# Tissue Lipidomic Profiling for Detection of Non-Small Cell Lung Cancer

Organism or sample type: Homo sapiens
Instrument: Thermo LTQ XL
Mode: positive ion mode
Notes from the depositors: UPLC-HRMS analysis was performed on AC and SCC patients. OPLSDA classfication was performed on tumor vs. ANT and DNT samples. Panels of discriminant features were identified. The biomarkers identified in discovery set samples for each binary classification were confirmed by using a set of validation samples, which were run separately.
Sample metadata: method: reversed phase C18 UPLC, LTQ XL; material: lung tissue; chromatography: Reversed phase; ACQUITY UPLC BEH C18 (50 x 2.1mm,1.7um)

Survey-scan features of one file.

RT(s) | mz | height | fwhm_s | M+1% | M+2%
369 | 1142.813 | 8.3e3 | 9 | - | -
369 | 1144.325 | 6.9e3 | 7 | - | -
369 | 1176.710 | 6.5e3 | 6 | - | -
369 | 1233.348 | 5.2e3 | 6 | - | -
369 | 194.061 | 5.0e3 | 14 | - | -
369 | 728.583 | 4.9e3 | 11 | - | -
369 | 241.439 | 4.8e3 | 8 | - | -
370 | 1206.320 | 2.4e4 | 10 | 169 | -
370 | 1193.325 | 1.9e4 | 8 | - | -
370 | 1167.316 | 1.5e4 | 10 | 141 | -
370 | 1190.795 | 1.2e4 | 9 | 113 | -
370 | 199.103 | 1.2e4 | 11 | - | -
370 | 1168.824 | 1.0e4 | 11 | - | -
370 | 265.196 | 8.3e3 | 12 | - | -
370 | 102.034 | 7.7e3 | 6 | - | -
370 | 908.544 | 7.6e3 | 6 | - | -
370 | 817.048 | 6.7e3 | 7 | - | -
370 | 1170.751 | 5.9e3 | 11 | - | -
370 | 1177.684 | 5.5e3 | 7 | - | -
370 | 221.061 | 5.2e3 | 17 | - | -
370 | 1377.001 | 5.2e3 | 6 | - | -
371 | 1153.724 | 3.8e4 | 10 | 57 | 22
371 | 1230.339 | 2.6e4 | 5 | 120 | -
371 | 990.528 | 1.8e4 | 12 | 69 | -
371 | 806.657 | 1.3e4 | 8 | - | -
371 | 201.646 | 1.2e4 | 13 | - | -
371 | 792.575 | 1.0e4 | 13 | - | -
371 | 422.763 | 1.0e4 | 10 | - | -
371 | 384.936 | 9.0e3 | 15 | - | -
371 | 806.728 | 8.1e3 | 10 | - | -
371 | 806.714 | 8.0e3 | 14 | - | -
371 | 806.694 | 6.6e3 | 13 | - | -
371 | 847.552 | 5.6e3 | 6 | 121 | -
371 | 1132.318 | 5.6e3 | 8 | - | -
371 | 325.067 | 4.7e3 | 11 | - | -
372 | 861.550 | 4.2e4 | 8 | 90 | -
372 | 850.540 | 2.5e4 | 9 | 134 | -
372 | 283.754 | 2.3e4 | 19 | - | -
372 | 1219.328 | 2.3e4 | 8 | 230 | -
372 | 962.533 | 2.3e4 | 10 | 58 | -
372 | 824.035 | 2.2e4 | 9 | - | -
372 | 1192.325 | 2.2e4 | 10 | 127 | -
372 | 1244.339 | 2.1e4 | 6 | 118 | -
372 | 806.510 | 2.0e4 | 7 | 45 | 105
372 | 251.145 | 1.9e4 | 14 | - | -
372 | 505.761 | 1.9e4 | 8 | 67 | -
372 | 940.512 | 1.6e4 | 10 | 44 | -
372 | 779.542 | 1.6e4 | 12 | - | -
372 | 1245.840 | 1.6e4 | 7 | - | -
372 | 480.754 | 1.5e4 | 6 | 42 | -
372 | 1215.804 | 1.5e4 | 7 | 91 | -
372 | 1175.709 | 1.4e4 | 8 | - | -
372 | 883.535 | 1.1e4 | 10 | 90 | -
372 | 806.430 | 1.1e4 | 5 | - | -
372 | 265.009 | 1.0e4 | 14 | - | -
372 | 806.470 | 1.0e4 | 15 | 68 | -
372 | 885.541 | 9.7e3 | 6 | 90 | -
372 | 848.542 | 9.1e3 | 7 | 100 | -
372 | 756.495 | 9.0e3 | 17 | - | -
372 | 872.525 | 8.8e3 | 13 | - | -
372 | 894.545 | 8.7e3 | 9 | - | -
372 | 806.675 | 8.6e3 | 13 | 46 | -
372 | 825.530 | 8.5e3 | 11 | - | -
372 | 806.701 | 8.3e3 | 6 | - | -
372 | 806.461 | 8.2e3 | 12 | - | -
372 | 1177.788 | 8.2e3 | 10 | - | -
372 | 844.527 | 7.5e3 | 10 | - | -
372 | 965.745 | 7.5e3 | 6 | - | -
372 | 1056.522 | 7.3e3 | 10 | - | -
372 | 1210.304 | 6.4e3 | 8 | 145 | -
372 | 822.545 | 6.3e3 | 6 | - | -
372 | 860.534 | 6.1e3 | 6 | - | -
372 | 1229.943 | 5.9e3 | 6 | - | -
372 | 218.061 | 5.5e3 | 9 | - | -
372 | 756.424 | 5.3e3 | 9 | - | -
372 | 758.585 | 5.3e3 | 15 | - | -
372 | 618.079 | 5.2e3 | 6 | - | -
372 | 1208.319 | 5.1e3 | 9 | - | -
372 | 766.576 | 4.8e3 | 15 | - | -
372 | 197.172 | 4.6e3 | 12 | - | -
373 | 836.542 | 3.1e4 | 9 | 120 | -
373 | 1205.332 | 2.8e4 | 9 | 126 | -
373 | 1180.321 | 2.3e4 | 8 | 111 | -
373 | 1194.319 | 2.2e4 | 9 | 167 | -
373 | 197.254 | 2.1e4 | 6 | - | -
373 | 756.522 | 2.1e4 | 21 | - | -
373 | 806.646 | 1.9e4 | 13 | - | -
373 | 223.149 | 1.8e4 | 11 | - | -
373 | 922.541 | 1.4e4 | 10 | 44 | -
373 | 283.020 | 1.3e4 | 14 | - | -
373 | 1217.832 | 1.1e4 | 9 | 98 | -
373 | 830.556 | 1.1e4 | 7 | - | -
373 | 834.530 | 1.0e4 | 10 | 66 | -
373 | 267.984 | 1.0e4 | 14 | - | -
373 | 397.755 | 9.4e3 | 9 | - | -
373 | 487.041 | 7.2e3 | 15 | - | -
373 | 909.045 | 6.8e3 | 6 | - | -
373 | 209.097 | 5.7e3 | 13 | - | -
373 | 201.897 | 5.7e3 | 14 | - | -
373 | 191.087 | 5.4e3 | 14 | - | -
373 | 356.942 | 5.2e3 | 16 | - | -
374 | 806.601 | 4.5e4 | 15 | - | -
374 | 875.548 | 2.6e4 | 8 | 113 | -
374 | 386.379 | 1.7e4 | 9 | 24 | -
374 | 273.506 | 1.2e4 | 16 | - | -
374 | 1207.824 | 1.1e4 | 11 | - | -
374 | 1169.320 | 9.8e3 | 7 | 63 | -
374 | 136.062 | 8.4e3 | 23 | - | -
374 | 803.540 | 7.7e3 | 11 | 39 | -
374 | 1203.803 | 7.6e3 | 5 | - | -
374 | 355.369 | 7.5e3 | 16 | - | -
374 | 307.056 | 6.5e3 | 13 | - | -
374 | 1197.303 | 6.2e3 | 9 | 88 | -
374 | 1179.319 | 5.6e3 | 10 | 200 | -
375 | 778.539 | 3.1e4 | 12 | - | -
375 | 912.518 | 1.3e4 | 11 | 55 | -
375 | 756.622 | 1.1e4 | 15 | - | -
375 | 1193.840 | 1.1e4 | 8 | - | -
375 | 199.105 | 9.7e3 | 16 | - | -
375 | 811.534 | 9.4e3 | 8 | 71 | -
375 | 1231.819 | 8.3e3 | 9 | 171 | -
375 | 1155.824 | 8.1e3 | 8 | 75 | -
375 | 720.541 | 7.6e3 | 9 | - | -
375 | 818.570 | 7.3e3 | 12 | - | -
375 | 1166.289 | 7.1e3 | 7 | - | -
375 | 1204.827 | 6.1e3 | 10 | - | -
375 | 965.728 | 6.0e3 | 18 | - | -
375 | 1185.302 | 5.5e3 | 6 | 99 | -
375 | 757.496 | 4.8e3 | 9 | - | -
376 | 250.957 | 3.5e4 | 14 | - | -
376 | 783.564 | 2.4e4 | 8 | - | -
376 | 807.526 | 8.3e3 | 7 | - | -
376 | 186.044 | 8.0e3 | 19 | - | -
376 | 287.075 | 7.8e3 | 15 | - | -
376 | 1156.307 | 7.7e3 | 10 | 58 | -
376 | 429.215 | 7.5e3 | 13 | - | -
376 | 167.013 | 7.2e3 | 18 | - | -
376 | 862.536 | 6.6e3 | 6 | - | -
376 | 160.181 | 5.2e3 | 6 | - | -
376 | 806.482 | 5.1e3 | 5 | - | -
376 | 751.571 | 4.7e3 | 4 | - | -
377 | 802.538 | 1.2e4 | 9 | - | -
377 | 122.081 | 6.9e3 | 13 | - | -
377 | 199.114 | 6.4e3 | 10 | - | -
377 | 896.533 | 4.7e3 | 8 | - | -
378 | 301.127 | 6.1e3 | 13 | - | -
379 | 757.585 | 1.2e4 | 15 | - | -
379 | 730.573 | 8.3e3 | 10 | 55 | -
379 | 750.567 | 7.6e3 | 13 | - | -
379 | 189.142 | 7.2e3 | 18 | - | -
379 | 1486.090 | 6.1e3 | 12 | 87 | -
379 | 748.552 | 5.3e3 | 7 | - | -
379 | 554.517 | 5.1e3 | 5 | - | -
380 | 197.251 | 1.8e4 | 4 | - | -
380 | 716.525 | 1.7e4 | 7 | 34 | -
380 | 881.517 | 1.7e4 | 8 | 53 | -
380 | 840.576 | 1.6e4 | 17 | 49 | -
380 | 814.575 | 1.3e4 | 10 | - | -
380 | 815.579 | 1.1e4 | 5 | - | -
380 | 199.107 | 1.1e4 | 17 | - | -
380 | 929.497 | 8.8e3 | 15 | - | -
380 | 274.275 | 6.5e3 | 13 | - | -
380 | 734.571 | 6.3e3 | 5 | - | -
380 | 774.569 | 5.4e3 | 9 | - | -
380 | 736.552 | 4.9e3 | 5 | - | -
380 | 172.134 | 4.8e3 | 10 | - | -
381 | 703.578 | 1.2e4 | 6 | - | -
381 | 130.159 | 7.1e3 | 13 | - | -
381 | 730.581 | 6.3e3 | 9 | - | -
381 | 712.530 | 5.9e3 | 7 | - | -
381 | 130.086 | 4.6e3 | 11 | - | -
381 | 228.197 | 6.8e3 | 12 | - | -
381 | 100.112 | 6.0e3 | 6 | - | -
381 | 110.060 | 5.7e3 | 8 | - | -
381 | 759.526 | 5.1e3 | 3 | - | -
381 | 728.581 | 5.1e3 | 13 | - | -
382 | 171.150 | 1.8e4 | 10 | - | -
382 | 782.535 | 1.4e4 | 4 | - | -
382 | 184.170 | 5.9e3 | 16 | - | -
383 | 118.086 | 3.7e4 | 10 | - | -
383 | 174.161 | 2.8e4 | 10 | - | -
383 | 228.151 | 2.6e4 | 14 | - | -
383 | 116.143 | 2.1e4 | 8 | - | -
383 | 184.074 | 1.9e4 | 9 | - | -
383 | 332.187 | 1.6e4 | 10 | - | -
383 | 103.131 | 1.3e4 | 7 | - | -
385 | 197.247 | 1.9e4 | 9 | - | -
385 | 857.590 | 1.1e4 | 15 | - | -
385 | 122.096 | 1.1e4 | 11 | - | -
385 | 429.406 | 1.0e4 | 5 | - | -
385 | 1472.128 | 9.2e3 | 9 | - | -
385 | 1297.087 | 6.2e3 | 9 | - | -
385 | 1474.088 | 1.1e4 | 8 | 86 | 32
386 | 782.509 | 2.6e4 | 12 | 45 | -
386 | 784.605 | 1.4e4 | 12 | - | -
386 | 689.589 | 1.3e4 | 12 | - | -
386 | 876.596 | 1.0e4 | 13 | 54 | -
386 | 689.534 | 1.0e4 | 8 | - | -
386 | 540.554 | 9.8e3 | 10 | - | -
386 | 690.547 | 7.5e3 | 9 | - | -
386 | 689.596 | 7.4e3 | 5 | - | -
386 | 876.609 | 6.6e3 | 13 | - | -
387 | 197.251 | 1.2e4 | 5 | - | -
387 | 784.615 | 8.3e3 | 13 | - | -
387 | 782.322 | 6.1e3 | 10 | 72 | -
387 | 1296.085 | 5.7e3 | 13 | - | -
387 | 782.305 | 5.6e3 | 8 | 99 | -
387 | 711.543 | 4.6e3 | 13 | - | -
388 | 100.288 | 4.2e4 | 16 | - | -
388 | 1322.101 | 3.7e4 | 11 | 84 | 32
388 | 826.546 | 2.8e4 | 9 | 36 | -
388 | 688.494 | 2.5e4 | 8 | 27 | -
388 | 369.353 | 2.1e4 | 6 | 19 | -
388 | 195.646 | 1.7e4 | 13 | 18 | -
388 | 816.577 | 1.6e4 | 20 | 71 | -
388 | 785.597 | 1.4e4 | 15 | - | -
388 | 624.419 | 1.3e4 | 12 | 56 | -
388 | 859.535 | 1.1e4 | 13 | 67 | -
388 | 599.505 | 1.0e4 | 16 | 50 | -
388 | 1471.125 | 8.3e3 | 9 | - | -
388 | 195.896 | 7.8e3 | 13 | - | -
388 | 810.601 | 6.7e3 | 16 | 59 | -
388 | 566.552 | 6.4e3 | 13 | - | -
388 | 782.288 | 6.2e3 | 8 | 90 | -
388 | 782.896 | 6.2e3 | 9 | 44 | -
388 | 1473.128 | 5.7e3 | 7 | - | -
388 | 782.869 | 5.2e3 | 10 | - | -
388 | 782.854 | 4.8e3 | 11 | - | -
389 | 100.400 | 1.5e4 | 16 | - | -
389 | 793.562 | 7.1e3 | 10 | 71 | -
389 | 625.520 | 6.4e3 | 14 | 44 | -
389 | 870.546 | 6.1e3 | 13 | - | -
389 | 783.729 | 5.8e3 | 10 | - | -
389 | 782.249 | 5.8e3 | 10 | 135 | -
389 | 689.493 | 5.5e3 | 12 | - | -
389 | 783.758 | 5.3e3 | 9 | - | -
389 | 195.771 | 5.3e3 | 11 | - | -
389 | 782.313 | 5.1e3 | 12 | - | -
390 | 782.532 | 5.4e4 | 8 | 78 | 23
390 | 782.621 | 3.8e4 | 13 | 50 | -
391 | 783.613 | 3.8e4 | 12 | - | -
391 | 882.602 | 1.2e4 | 13 | 58 | -
391 | 898.539 | 8.4e3 | 11 | 54 | -
391 | 876.529 | 8.4e3 | 7 | - | -
391 | 756.613 | 5.8e3 | 12 | - | -
392 | 766.532 | 2.1e4 | 14 | 20 | 16
392 | 199.109 | 8.1e3 | 32 | - | -
392 | 782.371 | 6.0e3 | 14 | - | -
392 | 782.380 | 5.5e3 | 12 | - | -
392 | 820.527 | 5.0e3 | 12 | 69 | -
392 | 664.530 | 4.8e3 | 11 | - | -
393 | 716.515 | 6.4e3 | 11 | - | -
396 | 747.604 | 9.9e3 | 12 | 42 | -
396 | 429.202 | 5.2e3 | 5 | - | -
397 | 715.577 | 4.2e4 | 12 | 39 | -
397 | 586.440 | 2.8e4 | 9 | 24 | -
397 | 1192.805 | 1.7e4 | 11 | 104 | -
397 | 816.591 | 1.6e4 | 15 | 65 | -
397 | 790.538 | 1.4e4 | 12 | - | -
397 | 144.102 | 5.7e3 | 30 | - | -
397 | 885.549 | 5.5e3 | 12 | - | -
397 | 907.532 | 5.4e3 | 17 | - | -
397 | 704.580 | 4.9e3 | 8 | - | -
398 | 855.571 | 1.1e4 | 14 | - | -
398 | 857.516 | 7.8e3 | 15 | - | -
399 | 603.466 | 8.2e3 | 10 | - | -
400 | 785.518 | 2.3e4 | 20 | - | -
400 | 878.556 | 5.0e3 | 4 | - | -
400 | 429.196 | 5.0e3 | 13 | - | -
401 | 854.569 | 5.5e4 | 16 | - | -
401 | 795.574 | 4.2e4 | 11 | 24 | -
401 | 1249.741 | 9.3e3 | 13 | 62 | 29
401 | 816.577 | 7.7e3 | 7 | - | -
402 | 738.510 | 4.7e4 | 11 | 38 | 6
402 | 789.548 | 1.1e4 | 14 | - | -
402 | 328.286 | 6.8e3 | 36 | - | -
403 | 132.983 | 2.1e4 | 8 | - | -
404 | 784.515 | 5.5e4 | 17 | - | -
404 | 1227.761 | 4.0e4 | 11 | 76 | 30
404 | 740.561 | 1.1e4 | 16 | - | -
404 | 786.519 | 5.1e3 | 18 | - | -
405 | 1244.788 | 4.1e4 | 12 | 65 | 35
405 | 810.530 | 3.2e4 | 18 | 51 | 11
405 | 788.545 | 2.6e4 | 14 | - | -
405 | 928.593 | 2.1e4 | 16 | 52 | -
405 | 766.577 | 1.9e4 | 13 | 45 | 27
405 | 1199.775 | 1.8e4 | 8 | 72 | 25
405 | 720.547 | 1.7e4 | 19 | - | -
405 | 814.561 | 1.4e4 | 10 | 43 | -
405 | 835.534 | 1.2e4 | 13 | 47 | -
405 | 1222.852 | 9.6e3 | 10 | 88 | 54
405 | 1215.750 | 9.4e3 | 10 | 78 | 43
405 | 774.537 | 9.0e3 | 9 | - | -
405 | 734.581 | 9.0e3 | 12 | 57 | -
405 | 575.505 | 8.9e3 | 15 | - | -
405 | 572.490 | 8.0e3 | 8 | 22 | -
405 | 445.368 | 7.9e3 | 16 | 31 | -
405 | 734.499 | 7.4e3 | 23 | 39 | -
405 | 636.498 | 6.9e3 | 14 | 38 | -
405 | 739.532 | 5.7e3 | 12 | - | -
406 | 429.374 | 1.2e4 | 12 | - | -
406 | 549.414 | 7.2e3 | 10 | 36 | -
407 | 822.603 | 4.6e4 | 10 | 42 | 12
408 | 756.596 | 8.6e3 | 17 | 38 | -
409 | 720.552 | 7.8e3 | 6 | - | -
409 | 756.497 | 6.4e3 | 10 | - | -
409 | 756.510 | 5.1e3 | 8 | - | -
410 | 756.530 | 1.2e4 | 9 | 49 | -
410 | 756.610 | 6.1e3 | 7 | 51 | -
410 | 741.549 | 5.9e3 | 13 | - | -
413 | 808.538 | 9.2e3 | 14 | - | -
413 | 756.519 | 8.7e3 | 16 | - | -
413 | 744.518 | 6.0e3 | 11 | - | -
414 | 836.545 | 6.5e3 | 25 | - | -
415 | 807.492 | 4.8e3 | 13 | - | -
416 | 848.618 | 5.1e4 | 11 | 42 | 14
416 | 829.556 | 2.3e4 | 12 | 30 | 25
416 | 104.107 | 1.3e4 | 7 | - | -
416 | 842.592 | 1.3e4 | 19 | 43 | -
416 | 199.105 | 9.9e3 | 7 | - | -
416 | 821.589 | 8.4e3 | 12 | - | -
416 | 757.585 | 7.6e3 | 17 | - | -
416 | 806.371 | 6.4e3 | 11 | 140 | -
416 | 881.585 | 6.2e3 | 6 | - | -
416 | 696.498 | 4.9e3 | 12 | - | -
416 | 835.537 | 4.7e3 | 8 | - | -
417 | 807.629 | 1.4e4 | 8 | 54 | -
417 | 197.248 | 1.4e4 | 12 | - | -
417 | 807.520 | 1.3e4 | 11 | 51 | -
417 | 810.574 | 7.2e3 | 14 | - | -
417 | 201.897 | 6.1e3 | 12 | - | -
417 | 830.553 | 4.8e3 | 9 | - | -
417 | 744.529 | 8.2e3 | 16 | - | -
417 | 273.506 | 6.3e3 | 19 | - | -
418 | 828.553 | 4.7e4 | 12 | - | -
418 | 806.612 | 3.5e4 | 11 | - | -
418 | 765.564 | 3.1e4 | 5 | 19 | -
418 | 806.526 | 2.1e4 | 15 | 46 | 31
418 | 806.665 | 1.9e4 | 9 | 48 | 30
418 | 820.585 | 1.6e4 | 12 | - | -
418 | 806.482 | 1.5e4 | 9 | 58 | -
418 | 201.646 | 1.1e4 | 14 | - | -
418 | 806.655 | 1.1e4 | 16 | - | -
418 | 806.474 | 9.5e3 | 14 | 46 | -
418 | 922.540 | 8.8e3 | 11 | - | -
418 | 199.111 | 7.3e3 | 4 | - | -
418 | 806.710 | 6.3e3 | 12 | - | -
418 | 990.528 | 5.7e3 | 11 | - | -
418 | 808.496 | 4.6e3 | 15 | - | -
419 | 806.534 | 2.8e4 | 9 | - | -
419 | 790.543 | 1.8e4 | 13 | 44 | -
419 | 806.465 | 9.1e3 | 10 | 48 | -
419 | 806.430 | 5.8e3 | 6 | 75 | -
419 | 817.561 | 5.6e3 | 9 | - | -
420 | 807.644 | 1.0e4 | 7 | - | -
420 | 806.675 | 8.3e3 | 14 | 59 | 66
420 | 744.596 | 5.8e3 | 15 | 55 | -
420 | 746.514 | 5.6e3 | 12 | 70 | -
421 | 807.554 | 2.9e4 | 15 | - | -
421 | 807.618 | 1.6e4 | 11 | 63 | -
421 | 806.728 | 6.2e3 | 12 | - | -
421 | 199.102 | 4.9e3 | 7 | - | -
422 | 786.532 | 3.2e4 | 19 | 41 | 9
422 | 102.091 | 2.9e4 | 221 | - | -
422 | 722.514 | 2.5e4 | 12 | 48 | 13
422 | 104.070 | 1.8e4 | 19 | - | -
422 | 718.584 | 8.9e3 | 14 | - | -
422 | 726.509 | 8.7e3 | 11 | 44 | -
422 | 823.512 | 7.9e3 | 13 | 44 | -
422 | 315.160 | 6.9e3 | 23 | - | -
422 | 714.545 | 5.6e3 | 13 | - | -
422 | 116.071 | 5.3e3 | 21 | - | -
422 | 962.532 | 4.9e3 | 11 | - | -
423 | 197.252 | 9.9e3 | 6 | - | -
423 | 1026.688 | 6.0e3 | 12 | - | -
423 | 760.203 | 4.9e3 | 15 | 56 | 45
424 | 752.525 | 7.0e3 | 12 | 50 | -
426 | 790.563 | 3.4e4 | 11 | - | -
427 | 691.577 | 1.5e4 | 12 | 39 | -
428 | 818.607 | 6.4e3 | 14 | 48 | -
429 | 1024.681 | 3.6e4 | 11 | 51 | -
429 | 791.566 | 1.3e4 | 11 | 28 | -
429 | 640.589 | 1.2e4 | 7 | 39 | -
429 | 675.678 | 1.2e4 | 12 | 40 | -
429 | 406.330 | 1.0e4 | 15 | 19 | -
429 | 492.478 | 8.0e3 | 8 | 27 | -
429 | 1041.707 | 7.3e3 | 10 | - | -
429 | 742.577 | 7.2e3 | 15 | 49 | -
429 | 228.197 | 4.9e3 | 13 | - | -
430 | 532.471 | 8.0e3 | 8 | 29 | -
431 | 904.593 | 1.7e4 | 11 | 44 | -
433 | 816.591 | 1.0e4 | 11 | 48 | -
433 | 884.617 | 8.6e3 | 19 | 75 | -
433 | 734.512 | 5.7e3 | 7 | - | -
433 | 841.527 | 5.2e3 | 5 | - | -
434 | 766.575 | 3.0e4 | 14 | 43 | -
435 | 796.586 | 1.6e4 | 8 | 41 | -
436 | 728.520 | 3.1e4 | 10 | - | -
436 | 709.561 | 1.1e4 | 10 | - | -
436 | 703.775 | 1.1e4 | 4 | - | -
